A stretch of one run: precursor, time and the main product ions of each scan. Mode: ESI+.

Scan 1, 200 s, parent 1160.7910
288.161|6 500.408|6 914.658|6 969.704|5 1160.796|999

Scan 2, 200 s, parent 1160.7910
467.281|6 536.293|6 546.327|7 645.384|9 1014.698|8 1160.796|999

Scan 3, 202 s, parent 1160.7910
512.321|5 1013.697|7 1116.784|12 1145.796|7 1148.359|8 1154.754|6 1160.797|999

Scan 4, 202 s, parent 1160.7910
419.231|13 700.596|10 794.362|7 838.439|9 852.596|7 914.637|7 957.694|8 1013.755|8 1118.755|9 1134.749|10 1160.792|999

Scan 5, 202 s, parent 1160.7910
261.158|15 347.260|10 391.274|17 393.907|7 530.330|17 558.377|13 769.674|11 852.639|17 868.662|22 914.637|18 1013.736|24 1116.744|5 1116.820|8 1124.743|16 1142.765|10 1153.463|13 1160.794|999

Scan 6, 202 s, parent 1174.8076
934.753|6 1174.812|999

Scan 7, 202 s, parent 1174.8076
1174.810|999 1175.030|10 1175.288|6

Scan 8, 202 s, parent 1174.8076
177.096|7 654.509|6 1027.724|8 1028.726|5 1156.790|6 1174.810|999

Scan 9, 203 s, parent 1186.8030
177.101|9 613.454|14 776.432|6 838.489|5 894.680|18 977.732|11 1040.655|11 1145.458|25 1180.250|7 1180.643|9 1180.855|6 1184.887|8 1186.808|999

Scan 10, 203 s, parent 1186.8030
233.172|19 536.712|7 564.349|7 571.514|11 751.603|7 850.619|16 940.691|7 993.735|9 997.717|12 1129.049|8 1158.788|13 1159.718|10 1179.763|12 1181.094|19 1181.629|14 1181.819|14 1182.294|10 1186.806|999

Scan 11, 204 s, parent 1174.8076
314.164|7 330.038|27 332.196|32 364.981|8 478.054|8 983.698|12 992.023|5 1027.756|6 1028.243|14 1074.468|10 1121.101|15 1166.533|6 1168.588|10 1174.811|999

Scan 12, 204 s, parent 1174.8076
656.008|10 853.656|8 896.666|5 1009.743|32 1027.725|18 1135.751|27 1168.081|5 1168.448|10 1169.078|11 1174.807|999

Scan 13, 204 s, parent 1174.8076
333.184|12 347.215|11 365.745|21 378.191|12 536.135|12 579.426|11 592.319|31 604.423|11 628.365|10 656.522|20 683.362|9 687.405|12 794.452|5 853.435|19 880.073|9 884.656|11 896.637|18 897.629|10 1028.722|5 1041.101|8 1112.783|8 1130.760|15 1130.828|18 1156.772|6 1169.239|7 1169.491|8 1170.304|8 1174.809|999

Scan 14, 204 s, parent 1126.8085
60.064|24 360.174|9 722.977|7 1014.828|17 1084.589|11 1088.075|14 1098.732|8 1123.074|7 1124.486|11 1126.810|999

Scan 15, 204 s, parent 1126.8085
365.180|22 534.272|18 649.383|8 867.633|12 871.612|7 1017.162|6 1073.531|31 1090.770|10 1110.350|13 1119.865|6 1121.497|7 1122.528|9 1123.698|18 1126.810|999

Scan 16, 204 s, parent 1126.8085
99.076|16 168.097|15 247.103|9 332.194|42 514.177|22 557.292|20 580.367|8 626.381|16 643.369|33 643.393|12 661.412|15 664.400|27 913.079|9 915.661|11 934.560|13 1082.798|11 1099.777|9 1108.772|12 1109.786|10 1119.691|10 1126.804|999

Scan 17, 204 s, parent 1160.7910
63.885|7 81.033|15 275.997|6 359.271|21 810.974|7 819.513|11 1013.732|11 1104.275|6 1118.546|5 1142.356|6 1159.163|6 1160.793|999

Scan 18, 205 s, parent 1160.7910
223.926|8 490.297|8 571.331|13 627.378|8 907.752|14 923.687|10 943.565|6 1001.905|12 1154.105|6 1154.824|6 1156.176|8 1158.529|8 1160.794|999

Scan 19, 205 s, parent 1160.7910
57.030|43 59.050|14 86.099|20 115.077|27 157.123|36 437.247|11 501.281|13 515.282|20 518.285|22 537.287|8 627.351|9 638.513|18 654.513|12 784.585|11 813.602|17 856.588|9 868.640|10 893.547|12 910.604|10 914.563|9 957.243|9 967.702|9 1013.717|26 1028.700|13 1116.756|10 1117.737|19 1153.449|11 1160.793|999

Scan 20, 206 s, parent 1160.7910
109.090|44 377.822|15 505.301|10 621.334|6 642.441|6 911.648|9 967.685|10 1118.827|14 1131.187|6 1154.308|8 1155.612|10 1156.141|7 1159.047|6 1160.793|999

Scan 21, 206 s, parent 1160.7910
394.195|10 592.320|8 643.431|12 840.309|14 965.300|6 968.703|8 1013.693|8 1086.756|11 1089.363|5 1137.523|7 1155.164|6 1156.294|7 1160.792|999

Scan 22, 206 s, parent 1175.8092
418.249|9 549.319|9 915.681|9 1028.721|7 1110.898|9 1175.810|999

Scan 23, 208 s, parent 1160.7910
377.245|13 655.505|5 949.686|7 1079.972|5 1153.499|5 1154.653|6 1155.744|8 1155.837|6 1156.048|6 1156.331|11 1160.795|999

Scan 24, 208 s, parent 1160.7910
57.030|17 59.047|15 332.190|9 365.967|10 439.369|17 467.275|20 486.299|12 661.430|9 683.371|9 767.585|9 803.734|7 970.697|10 996.736|8 1015.721|5 1063.671|5 1093.667|13 1119.057|7 1142.790|11 1146.674|6 1158.423|6 1160.792|999

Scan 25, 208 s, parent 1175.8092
360.175|40 675.422|5 788.504|34 867.126|12 906.802|19 955.877|10 1014.733|25 1135.616|20 1148.407|15 1168.302|9 1169.743|8 1175.809|999

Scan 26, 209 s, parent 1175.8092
59.047|48 402.190|19 501.260|11 549.030|22 645.566|15 662.393|51 909.665|29 912.664|13 930.668|17 982.702|15 983.960|19 987.435|7 1168.591|14 1169.478|12 1172.792|18 1173.017|25 1175.810|999

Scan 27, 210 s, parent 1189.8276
1189.833|999 1190.299|11

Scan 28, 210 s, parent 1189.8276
897.675|8 943.674|6 951.804|5 1041.740|7 1042.747|11 1171.796|6 1189.832|999

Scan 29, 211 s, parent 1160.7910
117.089|50 397.040|10 536.311|23 624.186|14 691.444|15 1013.713|65 1066.458|33 1146.731|13 1152.251|56 1153.650|11 1154.449|13 1155.301|17 1155.687|29 1155.749|17 1160.788|999

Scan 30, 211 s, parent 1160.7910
101.093|26 144.974|13 555.260|23 593.321|21 659.378|16 659.512|25 706.508|47 818.505|19 839.490|16 897.671|12 954.753|28 1027.678|18 1049.755|8 1079.289|13 1119.831|9 1154.319|21 1154.472|14 1156.341|12 1157.435|34 1160.789|999

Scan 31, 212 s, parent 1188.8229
527.727|11 614.347|6 880.678|6 942.657|9 1147.515|8 1182.603|9 1188.826|999

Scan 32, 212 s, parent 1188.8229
368.205|10 389.244|8 618.804|11 653.435|8 683.357|6 1147.303|9 1188.827|999

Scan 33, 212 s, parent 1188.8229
87.041|18 110.113|10 336.195|14 480.303|6 536.302|14 555.278|12 683.360|7 795.625|10 837.658|11 839.490|7 942.652|10 942.679|7 1158.830|10 1163.466|10 1182.363|6 1182.470|5 1185.575|6 1188.825|999

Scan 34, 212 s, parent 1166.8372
497.318|25 530.322|41 557.461|20 643.378|52 661.397|245 662.400|42 663.420|34 839.489|23 873.080|23 908.778|20 939.703|27 1070.965|32 1099.741|46 1135.573|21 1136.749|57 1136.821|25 1137.744|47 1137.776|38 1138.779|26 1148.815|11 1159.528|23 1159.752|20 1160.099|16 1161.415|9 1161.860|10 1164.171|9 1166.835|999

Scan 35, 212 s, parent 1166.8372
175.125|40 449.263|54 478.463|41 496.301|55 557.462|46 590.359|86 592.363|52 625.345|54 643.370|179 661.389|732 662.390|247 663.397|56 787.414|65 884.951|46 983.758|70 1111.761|52 1132.477|40 1136.755|243 1136.802|128 1137.766|203 1137.811|86 1138.762|109 1140.496|41 1149.829|58 1150.855|69 1151.030|67 1162.249|39 1166.840|999

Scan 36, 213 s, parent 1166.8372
120.079|136 159.088|101 215.132|111 314.201|84 348.195|104 359.253|77 379.227|138 479.288|87 515.315|75 530.296|111 557.300|92 575.482|159 600.350|72 615.371|80 616.358|123 625.396|99 643.377|568 644.373|433 645.375|98 661.385|999 662.385|626 663.373|105 663.409|136 688.550|169 902.693|128 939.727|95 1137.756|191 1137.790|189

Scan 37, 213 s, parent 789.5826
247.081|6 306.252|6 515.874|8 638.372|9 789.580|999

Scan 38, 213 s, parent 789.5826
204.186|6 281.047|19 445.119|6 453.308|13 545.380|14 554.387|11 637.369|8 703.456|10 738.247|6 785.446|7 785.592|9 789.580|999

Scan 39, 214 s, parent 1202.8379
653.349|9 1136.265|13 1195.730|5 1196.415|5 1199.500|8 1202.842|999

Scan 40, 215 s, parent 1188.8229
53.929|8 98.037|5 415.262|6 500.288|5 1182.365|10 1188.827|999

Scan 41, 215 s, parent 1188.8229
175.128|17 537.295|7 592.909|6 639.342|9 820.466|15 911.649|9 965.617|7 995.730|14 1169.431|7 1183.268|5 1188.823|999

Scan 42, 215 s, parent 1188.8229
59.048|16 60.052|18 132.098|6 151.090|34 186.121|35 284.046|12 301.271|15 427.299|10 531.349|13 546.014|19 575.089|9 622.432|17 627.316|17 627.410|6 679.453|6 688.413|7 691.394|17 692.417|11 777.817|12 794.450|15 797.461|8 838.489|9 880.650|13 1144.774|12 1146.796|10 1170.802|17 1186.875|7 1188.823|999

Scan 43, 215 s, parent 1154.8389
959.705|9 1154.842|999

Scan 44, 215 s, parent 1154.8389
332.189|7 490.305|13 536.303|6 661.414|5 682.547|6 741.947|5 995.741|7 995.764|5 1041.739|8 1042.759|5 1154.841|999

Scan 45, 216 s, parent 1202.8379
550.325|12 895.672|7 898.676|14 1159.294|6 1184.818|11 1202.846|999

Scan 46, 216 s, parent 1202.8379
81.031|6 99.077|6 117.090|8 322.225|8 332.233|7 489.301|6 505.310|8 574.306|6 661.414|5 895.446|16 898.645|6 910.699|7 929.810|6 1055.802|5 1153.814|7 1185.891|8 1195.444|10 1202.839|999

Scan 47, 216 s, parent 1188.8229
59.050|9 314.060|8 377.244|10 640.308|10 924.661|7 1041.783|8 1120.201|5 1161.341|6 1186.328|5 1188.824|999

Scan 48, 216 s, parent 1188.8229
87.042|13 198.076|8 279.741|6 579.316|9 592.327|17 657.693|5 682.549|5 878.690|13 942.693|8 995.752|5 1188.825|999

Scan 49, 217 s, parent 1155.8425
557.333|12 581.375|7 607.505|5 897.682|6 980.491|12 998.754|10 1042.083|18 1045.914|6 1117.168|8 1149.461|6 1149.930|8 1150.258|11 1153.180|7 1155.840|999

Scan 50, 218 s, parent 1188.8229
615.372|14 649.402|6 942.664|6 995.711|9 997.697|5 1041.749|10 1089.823|6 1188.825|999

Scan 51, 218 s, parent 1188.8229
81.030|20 101.093|19 115.074|31 389.280|12 838.435|5 840.463|13 1041.749|8 1146.779|8 1174.781|5 1181.189|6 1181.333|6 1188.824|999

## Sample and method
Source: Antarctic bacteria
MS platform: Agilent QTOF
Dataset: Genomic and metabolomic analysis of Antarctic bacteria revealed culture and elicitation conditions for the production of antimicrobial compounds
